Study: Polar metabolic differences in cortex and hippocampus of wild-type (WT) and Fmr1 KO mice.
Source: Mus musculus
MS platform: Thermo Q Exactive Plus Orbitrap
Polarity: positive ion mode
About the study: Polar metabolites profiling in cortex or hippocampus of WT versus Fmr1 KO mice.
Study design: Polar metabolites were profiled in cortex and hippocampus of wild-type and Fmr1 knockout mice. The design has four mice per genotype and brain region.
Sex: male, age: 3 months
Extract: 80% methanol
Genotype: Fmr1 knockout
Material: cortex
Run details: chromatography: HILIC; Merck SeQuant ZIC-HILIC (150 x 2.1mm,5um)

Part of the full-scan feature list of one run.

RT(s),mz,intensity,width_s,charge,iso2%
875,202.217,4.3e4,12,-,-
877,884.945,1.4e5,16,-,-
877,186.912,4.5e4,19,-,-
877,130.123,4.4e4,18,-,-
877,172.097,4.0e4,16,-,-
877,212.164,3.4e4,13,-,-
878,96.958,6.0e4,92,-,-
878,170.117,4.5e4,31,-,-
878,297.242,4.5e4,25,-,-
881,314.269,4.7e4,32,-,-
883,309.094,5.4e4,50,-,-
883,989.170,5.1e4,9,-,-
883,152.107,4.1e4,16,-,-
886,934.109,1.4e5,29,-,-
886,125.038,4.8e4,29,-,-
886,313.176,3.8e4,12,-,-
887,105.070,6.1e4,45,-,-
889,177.958,5.2e4,9,-,-
890,124.041,4.9e4,25,-,-
891,933.496,2.0e5,7,-,-
891,934.163,1.4e5,16,-,-
891,840.451,1.3e5,31,-,-
891,840.349,1.1e5,19,-,-
891,188.130,4.8e4,56,-,-
891,172.112,4.5e4,26,-,-
891,186.912,3.8e4,10,-,-
893,988.350,1.5e5,16,-,-
893,761.321,1.1e5,12,-,-
893,884.945,7.6e4,22,-,-
893,240.142,4.6e4,37,-,-
893,255.232,4.3e4,20,-,-
894,884.839,1.7e5,4,-,-
894,120.081,4.5e4,39,-,-
894,169.134,4.1e4,19,-,-
897,251.200,4.0e4,23,-,-
897,86.006,4.0e4,13,-,-
899,162.929,5.3e4,83,-,-
899,218.186,4.6e4,9,-,-
899,212.106,4.0e4,9,-,-
900,988.878,1.8e5,34,-,-
900,989.053,9.5e4,34,-,-
900,884.997,7.7e4,10,-,-
900,115.054,4.4e4,12,-,-
900,101.071,3.6e4,13,-,-
903,840.700,1.2e5,9,-,-
903,840.549,8.0e4,16,-,-
903,112.051,6.3e4,38,-,-
903,216.158,5.9e4,13,-,-
903,253.216,5.3e4,69,-,-
903,222.112,5.2e4,12,-,-
903,715.901,5.0e4,9,-,-
903,213.094,3.6e4,13,-,-
903,84.012,3.5e4,7,-,-
906,884.840,1.7e5,15,-,-
906,186.944,5.5e4,95,-,-
906,232.169,5.4e4,60,-,-
906,203.007,4.2e4,22,-,-
908,212.164,4.6e4,9,-,-
909,118.083,5.1e4,15,-,-
909,183.102,3.5e4,9,-,-
910,934.218,8.1e4,18,-,-
910,840.749,7.0e4,13,-,-
910,243.186,6.2e4,13,-,-
912,72.045,5.4e4,86,-,-
912,122.071,4.2e4,19,-,-
915,884.629,2.0e5,18,-,-
915,187.096,5.1e4,57,-,-
915,106.087,3.8e4,20,-,-
916,988.760,3.6e5,7,-,-
916,217.107,4.2e4,25,-,-
918,160.170,4.3e4,25,-,-
919,933.386,9.1e4,18,-,-
919,314.269,5.0e4,16,-,-
921,313.175,4.1e4,18,-,-
922,186.185,4.4e4,10,-,-
922,98.072,4.1e4,22,-,-
924,215.154,5.2e5,26,-,-
924,158.083,1.5e5,9,-,-
924,884.418,8.0e4,20,-,-
924,139.050,4.7e4,29,-,-
928,988.349,1.1e5,28,-,-
928,163.075,4.4e4,26,-,-
929,233.968,5.4e4,44,-,-
929,288.196,3.8e4,16,-,-
931,251.200,4.3e4,29,-,-
931,271.227,3.8e4,13,-,-
932,123.117,3.7e4,15,-,-
934,840.498,1.1e5,20,-,-
934,175.131,5.0e4,35,-,-
935,106.087,4.0e4,23,-,-
937,309.094,4.8e4,29,-,-
937,100.025,4.5e4,47,-,-
937,154.123,4.0e4,13,-,-
938,86.006,4.9e4,44,-,-
938,112.076,4.4e4,13,-,-
940,255.232,5.5e4,45,-,-
940,155.107,4.3e4,15,-,-
941,934.163,7.1e4,12,-,-
941,159.149,4.3e4,9,-,-
941,166.123,4.1e4,10,-,-
943,933.552,1.6e5,23,-,-
943,118.091,5.2e4,16,-,-
944,163.075,4.7e4,10,-,-
944,120.024,4.5e4,34,-,-
944,188.129,4.4e4,31,-,-
944,133.086,3.4e4,18,-,-
946,988.348,1.2e5,4,-,-
947,933.997,2.0e5,22,-,-
947,153.091,4.2e4,13,-,-
951,216.157,1.0e5,31,-,-
951,932.940,7.2e4,13,-,-
951,159.075,7.2e4,41,-,-
951,101.108,4.8e4,23,-,-
951,313.176,3.6e4,19,-,-
953,222.112,5.2e4,10,-,-
953,98.072,4.1e4,20,-,-
956,104.107,5.6e5,7,-,-
956,988.996,1.4e5,18,-,-
956,840.348,7.2e4,37,-,-
956,109.076,4.8e4,58,-,-
956,182.165,4.7e4,51,-,-
956,166.123,4.1e4,10,-,-
957,934.051,1.1e5,20,-,-
957,129.048,4.7e4,19,-,-
959,212.105,4.8e4,15,-,-
960,840.648,7.4e4,9,-,-
960,255.232,4.2e4,6,-,-
963,297.242,4.1e4,18,-,-
965,180.102,3.8e4,10,-,-
966,934.107,1.5e5,10,-,-
966,74.099,7.6e4,12,-,-
966,217.107,4.3e4,22,-,-
966,159.149,4.3e4,18,-,-
966,163.075,4.2e4,26,-,-
967,884.786,2.1e5,26,-,-
967,99.092,5.3e4,29,-,-
967,106.087,4.2e4,10,-,-
967,288.196,4.1e4,29,-,-
969,136.112,3.5e4,12,-,-
970,884.419,7.2e4,12,-,-
970,134.118,4.9e4,60,-,-
972,932.886,7.2e4,10,-,-
972,452.880,4.3e4,12,-,-
972,164.128,3.9e4,20,-,-
975,138.055,3.8e4,22,-,-
976,118.091,5.1e4,12,-,-
